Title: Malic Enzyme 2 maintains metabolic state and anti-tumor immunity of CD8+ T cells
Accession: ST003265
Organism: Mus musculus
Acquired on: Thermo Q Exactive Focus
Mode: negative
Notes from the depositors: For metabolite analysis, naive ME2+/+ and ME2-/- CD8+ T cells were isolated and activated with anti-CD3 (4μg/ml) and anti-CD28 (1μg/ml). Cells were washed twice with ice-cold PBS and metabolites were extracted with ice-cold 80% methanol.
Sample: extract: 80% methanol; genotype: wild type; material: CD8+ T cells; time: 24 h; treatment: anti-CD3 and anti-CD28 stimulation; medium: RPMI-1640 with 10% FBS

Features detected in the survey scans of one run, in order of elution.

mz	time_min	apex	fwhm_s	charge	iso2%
571.993	7.40	1.3e5	50	-	-
821.006	7.40	1.3e5	34	-	-
729.339	7.41	3.1e5	116	-	-
732.667	7.41	2.6e5	43	-	-
589.328	7.41	2.6e5	98	-	-
804.004	7.41	2.1e5	42	-	-
300.985	7.41	1.8e5	112	-	-
889.762	7.41	1.5e5	23	-	-
703.502	7.41	1.5e5	11	-	-
500.989	7.43	3.8e5	120	-	-
850.759	7.43	2.2e5	24	-	-
106.041	7.44	8.9e5	5	-	-
836.677	7.44	6.6e5	152	-	-
497.660	7.44	6.3e5	161	1	-
83.025	7.44	6.2e5	5	-	-
490.491	7.44	5.9e5	170	-	-
765.340	7.44	4.5e5	146	-	-
764.674	7.44	4.4e5	78	-	-
252.974	7.44	2.2e5	203	-	-
891.256	7.44	1.8e5	25	-	-
499.978	7.44	1.8e5	73	-	-
411.984	7.46	5.0e5	146	-	-
551.329	7.46	3.7e5	110	-	-
554.658	7.46	2.4e5	29	-	-
878.759	7.46	2.4e5	41	-	-
551.995	7.47	4.7e5	147	-	-
491.489	7.47	4.5e5	178	-	-
641.000	7.47	2.9e5	39	-	-
641.665	7.47	2.7e5	12	-	-
514.663	7.47	2.2e5	42	-	-
841.337	7.47	1.8e5	85	-	-
519.322	7.47	1.8e5	45	-	-
679.664	7.47	1.6e5	27	-	-
687.546	7.47	1.6e5	12	-	-
841.503	7.47	1.3e5	5	-	-
123.902	7.49	9.6e5	34	-	-
116.935	7.49	8.4e5	30	-	-
125.900	7.49	4.1e5	37	-	-
768.668	7.49	3.2e5	48	-	-
623.998	7.49	3.0e5	171	-	-
840.671	7.49	2.9e5	37	-	-
606.996	7.49	2.5e5	43	-	-
425.658	7.49	2.4e5	29	-	-
839.249	7.49	2.3e5	127	-	-
358.463	7.49	2.3e5	124	-	-
980.681	7.49	1.9e5	24	-	-
691.340	7.49	1.6e5	55	-	-
761.583	7.49	1.4e5	14	-	-
878.505	7.49	1.4e5	15	-	-
818.343	7.49	1.3e5	16	-	-
114.936	7.50	1.8e6	34	-	-
355.985	7.50	1.0e6	211	-	-
409.987	7.50	9.1e5	203	-	-
500.323	7.50	6.1e5	148	-	-
735.523	7.50	6.0e5	9	1	21
737.538	7.50	5.6e5	12	1	40
358.981	7.50	4.5e5	176	-	-
134.865	7.50	3.1e5	79	-	-
889.514	7.50	2.9e5	24	-	-
385.482	7.50	2.9e5	122	-	-
518.657	7.50	2.4e5	104	-	-
549.998	7.50	2.1e5	26	-	-
110.917	7.50	1.9e5	176	-	-
360.460	7.50	1.7e5	85	-	-
834.511	7.50	1.5e5	7	-	-
759.567	7.50	1.4e5	7	-	-
894.007	7.50	1.3e5	22	-	-
699.328	7.50	1.3e5	6	-	-
767.337	7.52	4.3e5	113	-	-
465.986	7.52	3.1e5	122	-	-
492.488	7.52	2.9e5	129	-	-
466.467	7.52	2.6e5	93	-	-
443.991	7.52	2.5e5	90	-	-
640.334	7.52	2.4e5	37	-	-
864.509	7.52	1.8e5	24	-	-
464.322	7.52	1.6e5	26	-	-
127.898	7.52	1.6e5	34	-	-
134.866	7.53	2.0e5	75	-	-
685.530	7.53	1.7e5	9	-	-
981.346	7.53	1.4e5	17	-	-
703.502	7.53	1.4e5	9	-	-
798.678	7.53	1.3e5	25	-	-
301.983	7.55	1.1e6	219	-	-
108.920	7.55	5.0e5	212	-	-
872.678	7.55	3.7e5	35	-	-
698.663	7.55	1.9e5	85	-	-
275.481	7.55	1.7e5	96	-	-
879.002	7.55	1.5e5	16	-	-
927.678	7.55	1.3e5	18	-	-
478.661	7.55	1.3e5	6	-	-
462.990	7.56	1.2e6	214	-	-
730.004	7.56	4.2e5	67	-	-
380.490	7.56	1.9e5	150	-	-
604.998	7.58	3.0e5	17	-	-
678.998	7.58	2.4e5	16	-	-
728.673	7.58	2.3e5	41	-	-
927.013	7.58	1.5e5	81	-	-
534.992	7.58	1.3e5	19	-	-
783.506	7.58	1.3e5	24	-	-
465.468	7.59	2.2e5	172	-	-
839.659	7.59	2.0e5	10	-	-
486.497	7.59	1.2e5	102	-	-
838.257	7.61	1.6e5	16	-	-
467.465	7.62	1.8e5	55	-	-
499.312	7.62	1.3e5	32	-	-
709.507	7.64	2.4e5	6	-	-
850.260	7.64	1.8e5	115	-	-
599.974	7.64	1.3e5	137	-	-
598.975	7.65	1.8e5	94	-	-
106.041	7.69	1.1e6	5	-	-
925.681	7.69	1.3e5	5	-	-
838.341	7.69	1.3e5	13	-	-
331.961	7.72	2.4e5	77	-	-
622.999	7.72	1.7e5	39	-	-
698.983	7.72	1.2e5	7	-	-
359.461	7.73	2.2e5	78	-	-
357.464	7.73	1.9e5	100	-	-
695.653	7.75	1.7e5	5	-	-
785.323	7.75	1.3e5	14	-	-
883.536	7.76	7.0e5	7	1	-
106.041	7.78	1.4e6	5	-	-
885.552	7.78	7.9e5	6	1	18
881.521	7.78	1.4e5	5	-	-
463.471	7.78	1.3e5	42	-	-
857.520	7.79	7.5e5	5	1	-
597.977	7.81	1.2e5	47	-	-
464.316	7.84	7.9e5	5	1	-
137.987	7.84	2.9e5	26	-	-
514.308	7.84	2.2e5	5	-	-
612.382	7.84	1.3e5	4	-	-
584.350	7.87	6.6e5	4	-	-
606.333	7.87	3.0e5	5	-	-
534.358	7.87	2.8e5	4	-	-
500.280	7.87	2.3e5	5	-	-
436.284	7.88	1.5e6	5	1	-
582.335	7.88	6.0e5	5	-	-
578.303	7.88	4.2e5	5	1	-
532.342	7.88	2.8e5	4	-	-
580.363	7.90	1.4e6	5	1	-
568.363	7.90	1.2e6	5	1	-
566.347	7.90	3.9e5	5	-	-
616.293	7.90	3.9e5	4	-	-
580.319	7.90	3.0e5	5	-	-
618.290	7.90	2.9e5	4	-	-
528.311	7.90	2.2e5	8	-	-
178.051	7.90	1.7e5	48	-	-
544.319	7.91	6.0e5	5	1	-
494.326	7.91	3.7e5	4	-	-
544.355	7.91	3.5e5	5	-	-
504.311	7.91	2.9e5	5	-	-
494.363	7.91	2.8e5	4	-	-
492.347	7.91	2.3e5	4	-	-
279.081	7.91	1.3e5	7	-	-
578.348	7.91	1.3e5	4	-	-
540.332	7.93	1.6e6	5	1	30
588.262	7.93	5.1e5	5	-	-
590.259	7.93	3.4e5	5	-	-
538.269	7.93	1.7e5	5	-	-
516.324	7.94	9.9e5	5	1	32
466.331	7.94	9.5e5	4	1	-
478.295	7.94	9.4e5	5	1	-
528.287	7.94	6.0e5	5	1	-
466.295	7.94	3.1e5	5	-	-
516.287	7.94	3.0e5	5	-	-
552.332	7.94	1.9e5	5	-	-
526.316	7.96	1.9e5	4	-	-
838.750	7.96	1.3e5	26	-	-
108.902	7.97	5.8e5	279	-	-
502.272	7.97	4.9e5	5	-	-
438.300	7.97	4.5e5	5	-	-
202.929	7.97	2.1e5	156	-	-
200.932	7.99	3.6e5	273	-	-
198.935	7.99	3.0e5	189	-	-
448.308	8.02	3.1e5	8	1	-
106.041	8.04	6.3e5	16	-	-
285.127	8.04	1.5e5	12	-	-
308.936	8.04	1.4e5	87	-	-
110.899	8.07	3.9e5	208	-	-
330.963	8.07	1.9e5	142	-	-
839.659	8.07	1.5e5	31	-	-
568.269	8.07	1.4e5	5	-	-
784.007	8.08	1.6e5	21	-	-
839.747	8.08	1.4e5	16	-	-
522.285	8.10	1.7e5	5	-	-
524.301	8.11	6.7e5	5	1	-
435.253	8.11	1.6e5	6	-	-
457.237	8.11	1.6e5	6	-	-
306.939	8.13	1.6e5	176	-	-
619.290	8.14	6.1e5	5	1	-
586.665	8.14	1.4e5	25	-	-
126.905	8.17	2.1e5	5	-	-
333.958	8.17	1.3e5	24	-	-
599.322	8.19	7.6e5	5	1	-
697.651	8.20	1.4e5	22	-	-
599.493	8.22	1.3e5	22	-	-
192.959	8.25	4.0e5	29	-	-
128.036	8.26	1.4e5	29	-	-
80.975	8.26	1.4e5	17	-	-
128.999	8.29	1.5e5	50	-	-
75.009	8.31	6.8e5	31	-	-
194.956	8.31	1.5e5	22	-	-
146.867	8.32	1.7e6	26	-	-
96.922	8.32	9.1e5	195	-	-
112.923	8.32	3.1e5	71	-	-
168.914	8.32	2.3e5	24	-	-
166.018	8.32	1.8e5	10	-	-
170.912	8.32	1.6e5	24	-	-
129.893	8.32	1.6e5	20	-	-
176.981	8.32	1.3e5	30	-	-
148.864	8.34	5.7e5	24	-	-
158.911	8.34	1.6e5	41	-	-
276.932	8.34	1.3e5	19	-	-
144.870	8.36	1.8e6	24	-	-
208.935	8.36	2.2e5	10	-	-
114.921	8.36	1.6e5	55	-	-
128.892	8.37	1.3e6	15	-	-
130.889	8.37	1.2e6	20	1	40
204.826	8.37	3.4e5	5	-	-
129.056	8.37	3.2e5	32	-	-
202.829	8.37	2.4e5	4	-	-
213.186	8.37	1.6e5	74	-	-
206.823	8.37	1.5e5	4	-	-
108.979	8.37	1.3e5	14	-	-
157.909	8.39	1.9e6	4	1	23
187.010	8.39	8.0e5	5	-	-
268.802	8.39	7.9e5	5	-	-
156.913	8.39	5.8e5	48	-	-
270.799	8.39	5.8e5	5	-	-
178.943	8.39	5.6e5	15	-	-
262.785	8.39	5.5e5	4	-	-
174.956	8.39	5.0e5	3	-	-
266.805	8.39	4.7e5	5	-	-
210.843	8.39	4.0e5	4	-	-
264.782	8.39	3.6e5	4	-	-
260.788	8.39	3.1e5	4	-	-
146.961	8.39	3.0e5	6	-	-
171.889	8.39	2.9e5	4	-	-
150.887	8.39	2.7e5	5	-	-
152.884	8.39	2.4e5	6	-	-
208.846	8.39	2.4e5	4	-	-
173.886	8.39	2.4e5	4	-	-
452.097	8.39	2.2e5	8	1	-
180.940	8.39	2.2e5	9	-	-
154.899	8.39	2.0e5	6	-	-
284.775	8.39	1.7e5	5	-	-
212.840	8.39	1.7e5	5	-	-
272.796	8.39	1.7e5	4	-	-
169.834	8.39	1.6e5	6	-	-
303.025	8.39	1.5e5	30	-	-
326.760	8.39	1.4e5	3	-	-
185.155	8.39	1.4e5	40	-	-
258.056	8.39	1.4e5	6	-	-
156.896	8.39	1.4e5	7	-	-
286.773	8.39	1.3e5	3	-	-
134.895	8.40	8.0e5	4	-	-
121.030	8.40	7.5e5	62	-	-
116.935	8.40	7.3e5	4	-	-
164.928	8.40	3.5e5	8	-	-
136.892	8.40	2.8e5	4	-	-
96.970	8.40	2.6e5	9	-	-
226.000	8.40	2.3e5	6	-	-
126.904	8.40	2.0e5	6	-	-
167.837	8.40	1.9e5	6	-	-
125.901	8.40	1.6e5	20	-	-
201.026	8.42	7.0e5	32	1	-
121.944	8.42	6.0e5	4	-	-
75.009	8.42	5.8e5	12	-	-
112.052	8.42	2.9e5	13	-	-
126.905	8.42	2.3e5	4	-	-
226.997	8.42	2.2e5	16	-	-
170.834	8.42	1.4e5	12	-	-
119.947	8.43	1.6e6	23	-	-
106.041	8.43	1.4e6	5	-	-
83.025	8.43	8.1e5	22	1	-
109.041	8.43	1.7e5	5	-	-
158.871	8.43	1.5e5	7	-	-
174.957	8.45	1.6e6	5	-	-
172.995	8.46	8.0e5	7	-	-
526.167	8.48	1.6e6	7	1	4
164.072	8.48	1.3e5	8	-	-
157.037	8.49	7.7e5	17	1	-
103.040	8.49	3.0e5	44	-	-
94.981	8.51	6.3e5	12	-	-
146.966	8.52	1.8e6	9	-	-
129.056	8.52	3.0e5	6	-	-
97.005	8.52	1.6e5	9	-	-
76.970	8.52	1.5e5	41	-	-
127.002	8.54	1.7e6	18	-	-
146.961	8.54	6.8e5	10	-	-
115.040	8.54	5.1e5	34	-	-
141.017	8.55	1.1e6	7	-	-
119.017	8.55	4.9e5	9	-	-
157.037	8.57	7.9e5	7	-	-
94.925	8.59	8.7e5	8	-	-
145.000	8.59	3.1e5	14	-	-
172.995	8.60	1.1e6	8	-	-
116.935	8.62	7.4e5	24	-	-
146.961	8.62	6.7e5	4	-	-
208.935	8.63	1.7e5	18	-	-
162.968	8.63	1.5e5	41	-	-
146.966	8.65	1.9e6	7	-	-
106.041	8.65	1.1e6	4	-	-
102.957	8.65	4.5e5	23	-	-
196.995	8.65	1.9e5	38	-	-
109.041	8.65	1.3e5	7	-	-
94.981	8.66	5.9e5	15	-	-
127.002	8.68	1.8e6	7	-	-
114.937	8.68	1.8e6	10	-	-
98.025	8.68	6.5e5	14	-	-
172.958	8.68	3.1e5	38	-	-
187.010	8.69	1.3e6	20	-	-
130.088	8.69	5.7e5	14	-	-
115.040	8.69	5.4e5	5	-	-
171.103	8.69	3.9e5	46	-	-
92.928	8.71	5.7e5	8	-	-
115.040	8.74	5.2e5	3	-	-
160.977	8.76	7.4e5	23	-	-
75.009	8.76	5.4e5	14	-	-
146.962	8.79	8.5e5	7	-	-
130.088	8.79	5.6e5	7	-	-
115.040	8.79	5.2e5	6	-	-
102.957	8.79	4.6e5	6	-	-
129.976	8.79	3.1e5	14	-	-
172.995	8.83	1.4e6	14	-	-
106.041	8.83	4.4e5	4	-	-
116.935	8.85	6.2e5	4	-	-
75.009	8.86	6.0e5	4	-	-
208.961	8.86	1.4e5	52	-	-
130.088	8.88	5.7e5	4	-	-
343.073	8.88	4.5e5	12	1	-
104.954	8.88	2.2e5	43	-	-
146.962	8.91	9.7e5	4	1	-
476.094	8.91	1.3e5	11	-	-
129.976	8.93	4.6e5	11	-	-
151.026	8.93	4.5e5	6	-	-
145.000	8.93	4.4e5	23	-	-
454.113	8.94	1.5e6	11	1	9
218.950	8.94	1.7e5	31	-	-
143.992	8.94	1.3e5	29	-	-
133.051	8.96	1.6e5	24	-	-
146.966	8.97	1.9e6	7	-	-
242.944	8.97	1.6e5	25	-	-
116.935	8.99	7.0e5	8	-	-
98.907	8.99	6.6e5	43	-	-
106.041	8.99	2.9e5	5	-	-
552.093	8.99	2.3e5	11	1	15
228.965	8.99	1.3e5	33	-	-
174.002	9.00	6.8e5	25	-	-
84.991	9.00	1.4e5	45	-	-
256.960	9.02	2.9e5	50	-	-
172.995	9.03	1.6e6	13	-	-
146.966	9.05	1.7e6	6	-	-
187.010	9.05	1.3e6	17	-	-
146.961	9.05	1.2e6	13	-	-
160.977	9.05	8.7e5	17	1	-
121.030	9.05	8.5e5	53	-	-
130.088	9.05	8.1e5	12	-	-
119.947	9.05	5.2e5	9	-	-
118.967	9.10	1.6e5	41	-	-
172.995	9.11	1.7e6	4	1	-
115.040	9.11	7.1e5	26	-	-
160.977	9.13	9.4e5	26	-	-
158.979	9.13	8.2e5	46	-	-
145.000	9.13	4.9e5	25	-	-
192.965	9.13	2.2e5	37	-	-
130.088	9.14	7.6e5	8	-	-
90.028	9.16	1.4e6	7	-	-
267.074	9.16	1.5e5	14	-	-
186.046	9.17	7.0e5	5	-	-
146.983	9.19	6.5e5	14	-	-
130.984	9.19	2.6e5	38	-	-
159.980	9.19	1.3e5	36	-	-
227.060	9.20	1.4e5	20	-	-
146.961	9.22	1.3e6	7	-	-
98.907	9.22	6.5e5	25	-	-
172.995	9.23	1.7e6	6	-	-
75.009	9.23	7.2e5	17	-	-
103.040	9.23	3.4e5	27	-	-
100.905	9.23	3.4e5	66	-	-
178.949	9.23	1.4e5	31	-	-
91.004	9.25	3.4e5	32	-	-
309.019	9.25	1.3e5	10	-	-
157.000	9.26	2.8e5	14	-	-
307.035	9.26	2.7e5	8	-	-
203.005	9.26	2.0e5	15	-	-
197.005	9.26	1.7e5	17	-	-
353.045	9.26	1.7e5	10	-	-
235.014	9.26	1.3e5	10	-	-
106.041	9.28	1.5e6	6	-	-
218.983	9.28	1.1e6	14	1	-
146.983	9.28	7.4e5	9	1	32
215.052	9.28	2.4e5	197	-	-
129.017	9.28	1.7e5	19	-	-
235.046	9.28	1.5e5	12	-	-
262.990	9.28	1.4e5	20	-	-
186.046	9.29	1.6e6	9	1	28
157.012	9.29	1.2e6	21	1	-
232.998	9.29	1.1e6	17	1	-
221.013	9.29	9.4e5	11	1	-
87.009	9.29	6.7e5	22	-	-
